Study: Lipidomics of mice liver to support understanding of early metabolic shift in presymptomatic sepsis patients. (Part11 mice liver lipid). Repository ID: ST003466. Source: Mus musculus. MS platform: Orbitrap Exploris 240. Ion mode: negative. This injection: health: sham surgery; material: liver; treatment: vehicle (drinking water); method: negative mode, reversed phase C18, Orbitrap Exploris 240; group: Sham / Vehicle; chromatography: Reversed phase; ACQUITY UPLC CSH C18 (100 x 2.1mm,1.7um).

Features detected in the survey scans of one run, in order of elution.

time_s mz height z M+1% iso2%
32 665.214 4.5e5 1 27 -
32 257.819 4.0e5 - - -
32 795.175 1.1e5 - - -
32 297.869 7.9e4 - - -
32 223.840 7.6e4 - - -
32 863.161 6.9e4 - - -
33 503.162 3.7e5 1 21 -
33 377.085 3.7e5 - - -
33 617.154 2.4e5 - - -
33 216.846 2.4e5 1 16 38
33 219.950 1.8e5 - - -
33 779.208 1.2e5 - - -
33 701.109 9.5e4 - - -
34 341.109 2.0e5 - - -
34 455.101 9.5e4 - - -
34 387.114 8.3e4 - - -
34 222.856 7.1e4 - - -
34 248.960 3.7e5 - - -
34 378.918 3.0e5 - - -
34 267.073 2.3e5 - - -
34 316.948 1.9e5 - - -
34 332.922 1.9e5 - - -
34 243.062 1.7e5 - - -
34 530.866 1.3e5 - - -
34 400.909 1.1e5 - - -
34 484.870 9.3e4 - - -
34 295.025 9.0e4 - - -
34 446.905 8.9e4 - - -
34 500.844 8.7e4 - - -
34 682.815 8.7e4 - - -
34 598.853 8.1e4 - - -
34 416.883 7.3e4 - - -
35 310.931 2.7e5 - - -
35 394.892 2.6e5 - - -
35 264.934 1.8e5 - - -
35 462.879 1.6e5 - - -
35 410.866 1.6e5 - - -
35 326.904 1.5e5 - - -
35 294.954 1.5e5 1 18 -
35 546.841 1.3e5 - - -
35 524.850 1.3e5 - - -
35 362.941 1.2e5 1 21 -
35 478.853 1.1e5 - - -
35 614.828 9.7e4 - - -
35 698.790 9.7e4 - - -
35 660.823 9.5e4 - - -
35 348.895 9.4e4 - - -
35 630.802 9.2e4 - - -
35 258.917 8.5e4 - - -
35 744.785 7.5e4 - - -
35 226.966 2.9e5 1 19 -
35 608.811 1.2e5 - - -
35 592.836 1.2e5 - - -
35 676.799 8.5e4 - - -
35 540.824 7.5e4 - - -
36 456.862 1.6e5 - - -
37 415.025 7.4e4 - - -
37 722.794 6.8e4 - - -
37 253.051 3.9e5 1 21 -
37 272.959 1.3e5 1 26 -
37 654.807 8.9e4 - - -
38 228.960 3.8e5 - - -
38 230.957 1.7e5 - - -
38 260.932 1.4e5 - - -
38 262.930 1.1e5 - - -
38 586.820 1.1e5 - - -
38 278.907 8.7e4 - - -
38 251.966 7.0e4 - - -
39 342.992 1.7e5 - - -
39 329.927 1.2e5 - - -
39 375.932 8.9e4 - - -
39 224.027 8.4e4 - - -
39 299.935 1.5e5 - - -
39 219.060 1.3e5 - - -
39 330.992 8.8e4 - - -
39 365.903 8.3e4 - - -
40 289.906 1.0e5 - - -
41 306.937 7.3e4 - - -
41 533.312 2.5e5 1 31 -
41 254.956 1.1e5 - - -
41 321.059 1.0e5 - - -
41 205.840 9.7e4 - - -
42 403.946 1.6e5 - - -
42 405.942 9.8e4 - - -
42 207.837 9.1e4 - - -
42 413.975 8.1e4 - - -
43 323.969 3.0e5 - - -
43 297.047 2.3e5 1 19 -
43 267.002 1.6e5 - - -
43 325.967 1.6e5 - - -
43 304.958 1.2e5 - - -
44 420.250 3.2e5 - - -
44 374.245 2.6e5 - - -
44 529.165 2.0e5 - - -
44 616.839 1.2e5 - - -
44 296.882 9.7e4 - - -
45 297.107 4.3e5 - - -
45 241.057 4.3e5 - - -
45 372.901 3.8e5 - - -
45 339.056 2.7e5 - - -
